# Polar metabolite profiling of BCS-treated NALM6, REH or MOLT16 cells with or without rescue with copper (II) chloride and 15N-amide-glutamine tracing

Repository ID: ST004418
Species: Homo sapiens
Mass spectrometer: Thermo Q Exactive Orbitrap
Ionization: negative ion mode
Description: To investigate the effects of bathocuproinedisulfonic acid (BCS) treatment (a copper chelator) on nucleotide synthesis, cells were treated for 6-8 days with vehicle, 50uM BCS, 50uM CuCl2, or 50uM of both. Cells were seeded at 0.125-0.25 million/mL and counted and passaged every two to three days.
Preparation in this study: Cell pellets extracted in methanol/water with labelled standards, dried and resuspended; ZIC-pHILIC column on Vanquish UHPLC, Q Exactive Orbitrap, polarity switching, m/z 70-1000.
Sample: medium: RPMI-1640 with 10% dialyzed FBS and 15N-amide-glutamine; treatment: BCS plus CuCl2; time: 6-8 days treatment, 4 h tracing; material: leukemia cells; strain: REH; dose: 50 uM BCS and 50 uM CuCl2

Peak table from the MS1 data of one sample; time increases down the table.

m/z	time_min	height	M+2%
95.980	10.04	4.1e5	-
289.021	10.04	3.1e5	-
321.066	10.04	3.0e5	-
339.049	10.04	2.7e5	-
290.100	10.04	1.9e5	-
335.074	10.04	1.8e5	-
230.068	10.04	1.8e5	-
233.155	10.04	1.8e5	-
497.050	10.04	1.7e5	-
186.040	10.04	1.5e5	-
232.083	10.06	1.5e5	-
413.067	10.07	1.1e6	-
336.106	10.07	4.9e5	-
248.078	10.07	3.8e5	-
249.062	10.07	3.4e5	-
197.998	10.07	2.5e5	-
232.047	10.07	2.2e5	-
229.036	10.07	2.1e5	-
160.027	10.07	1.9e5	-
71.014	10.09	1.0e6	-
160.042	10.09	4.8e5	-
267.073	10.09	3.3e5	-
198.987	10.09	2.6e5	-
122.026	10.09	1.6e5	-
366.087	10.09	1.5e5	-
364.070	10.11	3.9e5	-
426.023	10.12	1.5e6	-
428.017	10.12	1.1e6	-
143.109	10.12	3.2e5	-
316.066	10.12	1.9e5	-
123.010	10.12	1.8e5	-
156.014	10.12	1.6e5	-
382.080	10.14	6.4e5	-
314.042	10.14	1.8e5	-
83.014	10.14	2.0e6	-
457.057	10.14	8.2e5	-
128.001	10.14	5.6e5	-
191.011	10.14	4.9e5	-
147.024	10.14	3.9e5	-
121.031	10.14	3.6e5	-
129.015	10.14	2.9e5	-
458.041	10.14	2.4e5	-
381.543	10.14	2.4e5	-
264.073	10.14	1.6e5	-
303.032	10.16	8.4e5	-
318.095	10.16	5.5e5	-
689.077	10.16	1.9e5	-
257.982	10.17	2.1e6	-
381.048	10.17	2.1e6	-
335.044	10.17	9.6e5	-
339.058	10.17	6.6e5	-
353.054	10.17	5.3e5	-
365.054	10.17	4.9e5	-
138.988	10.17	4.7e5	-
175.088	10.17	4.6e5	-
380.052	10.17	4.5e5	-
362.042	10.17	3.2e5	-
98.967	10.17	2.7e5	-
359.063	10.17	2.6e5	-
383.064	10.17	2.6e5	-
426.070	10.17	2.5e5	-
232.946	10.17	2.4e5	-
429.021	10.17	2.1e5	-
327.034	10.17	2.1e5	-
398.058	10.17	1.7e5	-
407.045	10.17	1.5e5	-
337.059	10.17	1.5e5	-
346.057	10.17	1.5e5	-
303.531	10.18	7.4e5	-
191.092	10.19	3.4e5	-
98.025	10.19	2.7e5	-
510.122	10.19	1.6e5	-
336.057	10.19	1.6e5	-
481.040	10.21	2.7e5	-
218.032	10.21	1.2e6	-
191.030	10.21	8.0e5	-
302.534	10.21	6.5e5	-
186.954	10.21	2.4e5	-
171.141	10.21	1.8e5	-
528.133	10.21	1.6e5	-
566.114	10.21	1.6e5	-
346.047	10.21	1.5e5	-
609.074	10.23	7.7e5	-
166.045	10.24	9.2e5	-
200.999	10.24	4.2e5	-
168.992	10.24	4.1e5	-
86.025	10.24	2.6e5	-
147.020	10.24	1.8e5	-
279.948	10.24	1.8e5	-
304.033	10.24	1.7e5	-
295.068	10.24	1.7e5	-
584.125	10.24	1.7e5	-
439.014	10.24	1.6e5	-
344.032	10.24	1.6e5	-
474.084	10.24	1.6e5	-
191.011	10.26	1.2e6	-
147.025	10.26	9.5e5	-
129.016	10.26	7.6e5	-
73.030	10.26	6.7e5	-
129.017	10.26	4.9e5	-
102.028	10.26	3.8e5	-
251.018	10.26	3.5e5	-
175.018	10.26	3.3e5	-
216.021	10.26	2.6e5	-
136.035	10.26	2.4e5	-
342.076	10.26	2.0e5	-
605.004	10.26	1.7e5	-
345.023	10.26	1.6e5	-
379.029	10.28	8.7e5	-
233.007	10.28	1.6e5	-
361.019	10.29	1.5e6	-
190.951	10.29	5.0e5	-
191.033	10.29	4.8e5	-
146.984	10.29	4.2e5	-
128.982	10.29	3.9e5	-
129.028	10.29	3.3e5	-
115.078	10.29	2.2e5	-
208.951	10.29	2.0e5	-
303.084	10.29	1.9e5	-
377.035	10.29	1.7e5	-
301.019	10.29	1.6e5	-
429.059	10.31	1.3e6	-
355.053	10.31	1.7e5	-
409.067	10.31	1.6e5	-
443.014	10.31	1.7e6	-
512.091	10.31	6.3e5	-
461.025	10.31	6.2e5	-
599.021	10.31	5.2e5	-
530.101	10.31	5.0e5	-
601.072	10.31	4.4e5	-
375.069	10.31	3.8e5	-
539.003	10.31	2.7e5	-
86.001	10.31	2.4e5	-
427.024	10.31	2.4e5	-
487.022	10.31	2.3e5	-
243.027	10.31	2.1e5	-
317.063	10.31	1.7e5	-
583.061	10.31	1.7e5	-
600.075	10.31	1.7e5	-
489.077	10.31	1.5e5	-
457.025	10.33	1.5e5	-
425.004	10.33	1.8e6	5
131.000	10.33	1.6e6	-
88.012	10.33	1.5e6	-
341.073	10.33	1.0e6	-
617.031	10.33	7.9e5	-
520.992	10.33	7.7e5	-
208.047	10.33	5.2e5	-
635.042	10.33	4.8e5	-
586.993	10.33	4.3e5	-
505.032	10.33	2.5e5	-
619.082	10.33	2.4e5	-
157.016	10.33	2.0e5	-
755.076	10.33	1.9e5	-
520.078	10.33	1.7e5	-
615.055	10.33	1.6e5	-
502.982	10.35	5.3e5	9
423.040	10.36	2.0e6	-
441.051	10.36	1.6e6	-
152.982	10.36	1.5e6	-
211.035	10.36	9.6e5	-
217.017	10.36	8.4e5	-
343.029	10.36	8.1e5	-
405.029	10.36	7.3e5	-
361.040	10.36	6.3e5	-
281.028	10.36	5.8e5	-
174.014	10.36	4.6e5	-
299.039	10.36	2.8e5	-
397.043	10.36	2.6e5	-
173.027	10.36	2.3e5	-
367.071	10.36	2.2e5	-
449.106	10.36	2.2e5	-
394.052	10.36	2.2e5	-
655.060	10.36	2.1e5	-
263.018	10.36	1.9e5	-
341.975	10.36	1.8e5	-
637.049	10.36	1.7e5	-
366.057	10.36	1.5e5	-
163.053	10.36	1.5e5	-
380.064	10.36	1.5e5	-
294.994	10.38	1.8e5	-
317.050	10.38	1.6e5	-
147.025	10.38	1.0e6	-
129.016	10.38	7.6e5	-
146.984	10.38	4.2e5	-
128.982	10.38	3.2e5	-
327.048	10.38	3.0e5	-
465.089	10.38	2.7e5	-
519.075	10.38	2.7e5	-
557.112	10.38	2.5e5	-
412.052	10.38	2.5e5	-
255.063	10.38	2.3e5	-
537.086	10.38	2.1e5	-
231.052	10.38	2.1e5	-
421.040	10.38	1.6e5	-
430.062	10.38	1.6e5	-
366.068	10.40	1.0e6	-
129.017	10.41	3.6e5	-
162.042	10.41	2.6e5	-
193.063	10.41	2.5e5	-
181.063	10.41	2.3e5	-
558.096	10.41	2.1e5	-
86.025	10.41	2.1e5	-
167.046	10.41	1.9e5	-
174.042	10.41	1.5e5	-
313.005	10.41	1.5e5	-
289.068	10.43	2.6e5	-
234.063	10.43	1.7e5	-
76.970	10.43	6.3e5	-
147.038	10.43	6.3e5	-
147.026	10.43	5.6e5	-
504.010	10.43	3.7e5	-
351.094	10.43	3.0e5	-
129.060	10.43	2.7e5	-
615.016	10.43	2.1e5	-
216.052	10.43	2.0e5	-
225.053	10.43	1.7e5	-
294.084	10.46	8.3e5	-
440.999	10.46	8.1e5	-
166.016	10.46	4.0e5	-
151.053	10.46	3.5e5	-
439.036	10.46	3.0e5	-
141.021	10.46	2.7e5	-
98.025	10.46	2.5e5	-
202.037	10.46	2.4e5	-
205.000	10.46	1.8e5	-
193.036	10.46	1.7e5	-
188.026	10.46	1.6e5	-
421.025	10.48	7.1e5	-
518.977	10.48	2.2e5	-
422.990	10.48	2.2e5	-
417.053	10.48	2.2e6	-
183.972	10.48	7.6e5	-
368.009	10.48	6.7e5	-
233.012	10.48	4.8e5	-
110.026	10.48	4.2e5	-
146.985	10.48	2.0e5	-
77.013	10.48	1.9e5	-
190.952	10.48	1.8e5	-
260.042	10.48	1.7e5	-
574.091	10.50	2.6e5	-
184.026	10.50	1.1e6	-
189.022	10.50	5.7e5	-
428.950	10.50	5.1e5	-
122.026	10.50	1.6e5	-
325.078	10.50	1.5e5	-
127.005	10.53	1.5e6	-
119.000	10.53	4.8e5	-
72.993	10.53	4.6e5	-
140.037	10.53	4.1e5	-
602.988	10.53	3.3e5	-
118.053	10.53	2.5e5	-
75.007	10.53	2.5e5	-
452.994	10.53	2.3e5	-
199.172	10.53	1.8e5	-
295.087	10.53	1.5e5	-
169.016	10.53	1.5e5	-
456.994	10.55	2.3e5	-
437.019	10.55	2.2e6	6
228.997	10.55	1.3e6	-
76.012	10.55	5.4e5	-
459.001	10.55	4.7e5	-
170.047	10.55	4.5e5	-
438.983	10.55	4.2e5	-
520.005	10.55	3.3e5	-
409.033	10.55	3.2e5	-
154.982	10.55	3.1e5	-
227.962	10.58	7.1e5	-
453.994	10.58	3.9e5	-
310.989	10.58	2.8e5	-
378.037	10.58	1.7e5	-
185.008	10.58	1.6e5	-
337.090	10.60	4.1e5	-
229.013	10.60	2.7e5	-
232.047	10.60	2.2e5	-
200.975	10.60	1.8e5	-
534.972	10.60	1.6e5	-
201.005	10.63	1.4e6	-
155.001	10.63	4.2e5	-
166.056	10.63	2.1e5	-
207.006	10.63	2.1e5	-
266.999	10.63	2.0e5	-
407.084	10.63	1.7e5	-
467.046	10.65	1.5e5	-
127.005	10.65	1.3e6	-
259.023	10.65	6.3e5	-
103.004	10.65	5.1e5	-
333.060	10.65	4.6e5	-
190.073	10.65	1.8e5	-
303.056	10.67	2.5e5	-
175.017	10.68	1.8e5	-
302.052	10.70	2.1e6	-
86.025	10.70	2.6e5	-
172.959	10.70	2.3e5	-
258.985	10.70	1.7e5	-
175.032	10.70	1.7e5	-
258.062	10.70	1.5e5	-
229.987	10.70	1.5e5	-
385.063	10.72	1.6e6	-
381.049	10.72	1.1e6	-
375.039	10.72	7.9e5	-
323.063	10.72	6.1e5	-
393.049	10.72	4.6e5	-
368.056	10.72	4.1e5	-
380.052	10.72	2.5e5	-
382.064	10.72	2.3e5	-
374.042	10.72	2.2e5	-
351.057	10.72	1.9e5	-
127.005	10.73	1.3e6	-
88.988	10.73	8.8e5	-
100.986	10.73	1.7e5	-
197.997	10.73	1.5e5	-
385.027	10.75	2.1e5	-
221.061	10.75	4.0e5	-
396.031	10.75	3.7e5	-
292.068	10.75	2.3e5	-
407.009	10.75	2.0e5	-
428.990	10.75	1.5e5	-
381.049	10.78	1.1e6	-
360.026	10.78	8.0e5	-
317.033	10.78	7.8e5	-
375.038	10.78	7.1e5	-
175.034	10.78	4.6e5	-
309.047	10.78	3.4e5	-
175.018	10.78	3.4e5	-
199.992	10.78	2.3e5	-
316.036	10.78	2.1e5	-
365.054	10.78	1.9e5	-
351.057	10.78	1.8e5	-
174.965	10.78	1.6e5	-
426.071	10.78	1.6e5	-
353.037	10.78	1.6e5	-
319.012	10.80	2.1e6	2
349.023	10.80	1.9e6	-
333.028	10.80	8.6e5	-
362.006	10.80	6.9e5	-
394.032	10.80	6.7e5	-
376.021	10.80	6.5e5	-
348.027	10.80	5.8e5	-
318.016	10.80	4.8e5	-
275.022	10.80	4.4e5	-
369.032	10.80	4.1e5	-
161.047	10.80	3.9e5	-
350.042	10.80	2.3e5	-
321.028	10.80	2.0e5	-
355.016	10.80	1.8e5	-
305.033	10.80	1.8e5	-
264.073	10.80	1.5e5	-
387.043	10.82	1.7e5	-
578.961	10.83	1.7e6	12
100.041	10.83	5.1e5	-
106.024	10.83	5.0e5	-
242.055	10.83	3.7e5	-
350.074	10.83	2.4e5	-
332.032	10.83	2.2e5	-
121.042	10.83	2.2e5	-
183.042	10.83	1.9e5	-
114.021	10.83	1.8e5	-
247.027	10.83	1.7e5	-
365.018	10.83	1.6e5	-
378.021	10.84	3.4e5	-
243.063	10.85	1.3e6	-
379.966	10.85	3.4e5	-
198.987	10.85	3.3e5	-
367.041	10.85	1.8e5	-
523.070	10.85	1.7e5	-
236.042	10.87	2.7e5	-
213.053	10.87	2.4e5	-
356.063	10.87	2.4e5	-
185.113	10.87	1.8e5	-
307.031	10.87	1.8e5	-
283.058	10.89	2.2e5	-
192.053	10.90	9.2e5	-
359.007	10.90	3.3e5	-
335.976	10.90	3.2e5	-
381.032	10.90	2.2e5	-
153.032	10.90	2.1e5	-
134.047	10.90	1.8e5	-
266.982	10.90	1.6e5	-
365.037	10.92	1.2e6	-
465.089	10.92	9.2e5	-
88.988	10.92	1.1e6	-
127.005	10.92	1.1e6	-
266.089	10.92	7.8e5	-
322.079	10.92	2.5e5	-
218.031	10.92	2.5e5	-
257.042	10.92	2.4e5	-
290.100	10.92	1.9e5	-
263.053	10.92	1.6e5	-
170.995	10.95	9.3e5	-
338.074	10.95	9.0e5	-
118.016	10.95	3.4e5	-
201.053	10.95	2.2e5	-
116.985	10.95	1.8e5	-
289.034	10.97	5.0e5	-
553.081	10.97	2.0e5	-
452.051	10.97	1.8e5	-
392.017	10.97	1.7e6	-
389.018	10.97	5.8e5	-
146.011	10.97	2.2e5	-
